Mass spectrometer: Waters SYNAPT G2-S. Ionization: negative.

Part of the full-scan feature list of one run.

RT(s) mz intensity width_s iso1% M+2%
132 121.065 1.1e4 6 9 -
132 261.088 8.2e3 4 - -
132 203.002 5.9e3 6 - -
132 463.088 4.3e3 5 - -
134 204.981 6.1e4 8 6 4
134 215.001 3.6e4 5 8 -
134 125.024 6.2e3 8 - -
134 363.166 4.9e3 5 - -
134 266.994 4.6e3 6 11 -
136 480.003 6.9e3 16 - -
136 399.166 6.6e3 8 - -
137 178.051 4.9e5 4 7 -
137 188.986 2.3e5 7 5 3
137 230.996 1.2e5 7 7 3
137 134.060 9.5e4 3 7 -
137 319.139 3.9e4 3 15 -
137 109.029 2.7e4 7 7 -
137 269.114 1.6e4 4 - -
137 261.007 1.5e4 10 - -
137 151.039 9.2e3 9 13 -
137 210.076 4.7e3 3 - -
138 212.002 1.4e6 6 7 3
138 429.082 1.1e5 4 17 -
138 404.192 7.5e4 4 17 -
138 642.092 5.6e4 4 - -
138 253.050 2.7e4 4 - -
138 617.202 1.6e4 6 25 -
138 175.024 9.3e3 4 8 -
138 132.045 9.0e3 6 11 -
138 222.080 7.7e3 4 - -
139 295.129 9.7e4 4 12 -
139 287.022 1.1e4 4 - -
139 508.139 7.5e3 3 - -
140 401.181 3.0e4 4 21 -
140 459.092 1.4e4 3 - -
140 672.102 9.3e3 3 - -
141 708.128 9.5e4 3 27 13
141 741.138 1.6e4 3 33 -
141 387.166 1.1e4 4 - -
142 348.086 7.7e4 3 11 -
142 495.118 8.3e3 6 32 -
142 522.114 6.0e3 3 - -
142 447.155 5.3e3 4 - -
143 371.134 1.9e4 4 - -
143 222.026 1.6e4 4 - -
143 129.055 4.9e3 6 12 -
145 404.193 1.2e5 5 15 -
145 617.202 3.5e4 5 - -
145 650.212 7.4e3 7 - -
145 446.993 5.5e3 14 25 13
145 403.196 5.4e3 6 - -
146 180.066 5.4e3 3 - -
147 250.072 1.9e4 4 13 -
147 463.088 6.1e3 4 - -
147 212.093 5.3e3 7 - -
147 132.030 4.6e3 3 - -
148 295.129 4.3e3 5 - -
149 299.077 1.3e4 4 14 -
149 243.123 1.1e4 4 - -
150 644.108 2.2e4 4 29 11
150 293.015 7.4e3 5 12 8
150 193.035 4.6e3 5 - -
150 113.024 4.3e3 5 - -
151 431.098 1.9e5 4 17 3
151 863.204 3.3e4 4 39 -
151 172.097 1.8e4 3 - -
151 435.140 1.5e4 4 - -
151 190.051 1.4e4 6 - -
151 146.061 1.3e4 5 - -
151 255.066 1.3e4 4 18 -
151 275.023 1.2e4 9 9 5
151 175.024 9.3e3 5 8 -
151 130.087 8.2e3 4 - -
151 229.144 5.4e3 3 - -
151 222.077 4.4e3 4 - -
151 131.071 4.3e3 3 - -
152 192.066 8.7e4 4 9 -
152 225.113 9.3e3 4 - -
152 215.001 6.8e3 8 - -
153 172.991 6.3e4 11 6 4
153 307.139 3.5e4 5 12 -
153 224.092 2.3e4 5 - -
153 293.063 2.3e4 5 12 8
153 242.996 1.5e4 19 12 -
153 319.139 1.1e4 5 - -
153 416.192 1.0e4 5 - -
153 401.181 1.0e4 8 22 -
153 403.197 5.0e3 5 - -
154 253.035 8.3e3 5 11 -
156 273.007 1.8e4 12 12 5
156 193.050 4.7e3 13 15 -
157 418.207 1.9e4 3 - -
157 317.123 6.1e3 6 15 -
158 429.082 1.6e4 4 - -
159 295.129 1.7e4 3 - -
159 163.039 1.1e4 5 13 -
159 119.049 6.5e3 4 - -
160 172.097 3.7e4 4 8 -
160 130.087 2.1e4 4 - -
160 214.108 1.6e4 5 12 -
160 159.066 1.3e4 6 - -
160 258.991 6.8e3 19 - -
160 363.129 6.2e3 5 23 -
160 325.092 4.9e3 3 - -
161 347.134 7.3e3 4 14 -
161 416.192 6.1e3 6 - -
161 227.129 5.9e3 4 - -
162 189.076 3.3e4 4 9 -
162 129.055 5.8e3 4 - -
163 360.147 5.9e3 4 28 -
164 283.082 2.2e4 3 - -
164 334.132 6.2e3 5 14 -
165 182.082 2.3e5 4 7 -
165 173.081 7.0e3 5 - -
165 380.061 5.7e3 15 19 3
167 433.113 1.6e5 4 18 3
167 266.994 5.8e3 17 15 6
168 231.077 8.8e4 5 - -
168 194.045 7.1e4 4 8 -
168 150.055 5.1e4 4 - -
168 376.143 1.0e4 5 16 -
168 347.134 7.6e3 5 - -
168 646.122 7.1e3 4 - -
168 463.161 5.4e3 5 - -
168 359.134 5.2e3 7 - -
169 431.098 1.3e5 4 17 -
169 399.165 8.2e3 4 23 -
170 635.197 8.2e3 4 31 -
170 170.082 8.1e3 4 - -
170 644.107 7.2e3 4 30 -
170 375.165 6.7e3 3 - -
170 374.135 6.5e3 4 - -
171 165.055 1.5e4 16 - -
171 247.009 1.2e4 17 - -
172 345.155 7.4e3 4 19 -
172 480.003 6.9e3 8 24 14
173 401.181 1.0e4 5 19 -
173 297.097 4.8e3 3 - -
174 184.097 7.1e5 3 7 -
174 212.002 4.9e5 9 7 3
174 245.012 4.2e5 15 7 -
174 172.097 3.6e4 4 - -
174 242.139 2.4e4 3 12 -
174 303.180 1.3e4 4 - -
174 140.107 1.2e4 3 - -
175 430.207 1.4e4 5 - -
175 616.203 5.1e3 4 - -
176 445.076 1.9e5 5 17 -
176 891.161 8.4e4 4 38 10
176 269.044 5.8e4 5 12 -
176 658.086 3.1e4 5 30 -
176 175.024 1.2e4 6 - -
176 877.182 9.2e3 4 43 -
176 113.023 6.1e3 6 - -
176 691.096 5.5e3 5 32 -
178 253.050 3.7e4 5 14 1
178 240.123 6.1e3 5 14 -
178 147.044 5.1e3 5 - -
178 475.087 4.7e3 5 17 -
180 217.107 3.5e4 4 10 -
180 345.154 6.7e3 4 18 -
183 660.102 2.1e4 5 29 11
183 219.123 9.4e3 4 11 -
183 693.112 7.0e3 5 28 12
184 447.092 5.7e5 4 17 3
184 895.192 3.0e5 4 39 10
184 271.060 8.6e4 4 12 1
184 349.149 4.7e4 5 14 3
184 175.024 2.3e4 4 6 -
184 917.174 1.3e4 4 40 11
184 113.024 8.3e3 4 - -
184 797.249 6.5e3 4 - -
184 165.018 6.4e3 4 - -
184 228.123 5.4e3 4 11 -
185 172.097 2.6e5 4 6 1
185 367.184 7.9e3 4 16 -
185 642.179 7.1e3 4 31 7
185 128.107 6.4e3 4 - -
189 201.112 6.9e3 5 11 -
189 379.212 6.4e3 5 - -
189 278.106 5.8e3 5 14 -
189 591.172 4.6e3 4 - -
191 347.134 1.3e4 4 17 4
191 175.097 7.6e3 4 - -
191 361.150 7.1e3 4 19 -
192 204.066 4.3e4 4 10 -
192 203.001 1.9e4 32 9 5
192 244.118 1.0e4 4 - -
193 281.113 5.6e4 4 12 2
193 242.139 1.3e4 4 13 -
193 237.124 4.8e3 4 - -
194 383.170 2.4e4 4 18 -
194 477.176 1.3e4 4 26 -
195 345.119 9.0e3 4 - -
196 385.186 9.8e3 4 21 -
196 303.108 7.6e3 4 - -
196 433.113 5.6e3 4 25 -
198 445.077 2.4e4 7 17 -
200 265.118 1.7e4 4 16 2
200 322.096 6.8e3 4 - -
